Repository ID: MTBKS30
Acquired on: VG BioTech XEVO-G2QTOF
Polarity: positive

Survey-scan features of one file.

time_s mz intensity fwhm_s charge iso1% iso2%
711 422.311 1.3e2 3 - - -
712 565.147 2.6e2 6 - - -
712 170.095 2.5e2 13 - - -
712 143.127 2.3e2 9 - - -
712 139.912 1.4e2 4 - - -
713 240.160 2.8e2 2 - - -
713 815.487 2.0e2 2 - - -
713 365.165 1.9e2 4 - - -
713 231.100 1.8e2 8 - - -
713 747.419 1.6e2 3 - - -
713 228.198 3.7e2 7 - - -
713 254.156 2.8e2 4 - - -
713 275.128 1.3e2 8 - - -
713 425.156 1.2e2 5 - - -
713 158.153 1.2e2 3 - - -
714 349.171 2.3e2 6 - - -
714 321.313 2.3e2 4 - - -
714 102.090 2.2e2 4 - - -
714 136.023 2.0e2 8 - - -
714 645.240 1.2e2 9 - - -
714 526.231 2.4e2 5 - - -
714 187.125 1.6e2 18 - - -
715 526.824 1.3e2 8 - - -
716 245.114 7.2e2 12 - - -
716 349.177 4.4e2 9 - - -
716 504.304 4.3e2 8 - - -
716 881.613 2.2e2 4 - - -
716 515.855 1.9e2 6 - - -
717 335.202 4.2e2 8 - - -
717 367.186 3.2e2 7 - - -
717 504.313 2.9e2 7 1 47 -
717 728.586 1.4e2 7 - - -
718 158.115 1.7e2 8 - - -
718 527.316 1.4e2 5 - - -
718 969.638 1.4e2 5 - - -
718 206.888 1.2e2 14 - - -
718 112.019 1.2e2 5 - - -
718 482.294 1.2e2 6 - - -
719 925.626 3.8e2 5 1 63 -
719 351.194 3.0e2 5 - - -
719 794.563 2.2e2 3 1 65 -
719 235.182 1.9e2 4 - - -
719 202.177 1.9e2 5 - - -
719 721.481 1.6e2 3 - - -
719 121.065 1.4e2 8 - - -
719 425.152 1.2e2 7 - - -
719 749.518 6.8e2 3 - - -
719 705.485 5.5e2 5 - - -
719 146.982 4.0e2 3 - - -
719 793.535 3.9e2 5 - - -
719 882.596 3.1e2 4 - - -
719 233.078 2.2e2 3 - - -
719 548.331 2.2e2 7 - - -
719 816.638 1.2e2 6 - - -
719 124.921 1.2e2 9 - - -
719 705.507 3.4e2 7 1 53 -
719 925.606 2.0e2 6 - - -
719 129.064 1.9e2 2 - - -
719 367.200 1.8e2 4 - - -
719 493.837 1.7e2 5 - - -
719 70.065 1.5e2 5 - - -
719 235.135 1.4e2 5 - - -
720 144.981 6.1e2 6 - - -
720 925.642 2.2e2 6 - - -
720 130.153 1.5e2 4 - - -
720 351.176 1.4e2 6 - - -
720 164.937 1.2e2 4 - - -
720 882.622 2.0e2 5 - - -
720 353.210 1.5e2 4 - - -
721 365.172 3.2e2 8 - - -
721 353.202 1.9e2 10 - - -
721 794.545 1.8e2 7 - - -
721 207.157 1.4e2 11 - - -
721 661.470 3.6e2 8 1 65 -
721 526.319 3.5e2 10 - - -
721 349.187 3.4e2 5 - - -
721 236.142 2.6e2 10 - - -
721 529.396 2.3e2 7 - - -
721 607.292 2.3e2 3 1 35 -
721 279.098 2.2e2 5 - - -
721 706.489 2.1e2 4 1 39 -
721 351.204 1.3e2 7 - - -
721 839.583 1.2e2 5 - - -
722 617.438 3.7e2 7 1 39 -
722 573.413 2.8e2 3 - - -
722 381.166 2.4e2 3 - - -
722 236.962 2.4e2 6 - - -
722 363.163 1.7e2 3 - - -
722 184.986 1.4e2 9 - - -
722 182.191 1.4e2 3 - - -
722 367.185 2.9e2 11 - - -
722 507.219 1.6e2 3 - - -
723 640.541 1.6e2 5 - - -
723 925.615 1.4e2 6 - - -
723 379.151 1.2e2 8 - - -
723 837.590 1.4e2 4 - - -
723 838.568 1.3e2 5 - - -
724 102.091 1.8e2 5 - - -
725 111.019 2.7e2 11 - - -
725 191.956 1.6e2 6 - - -
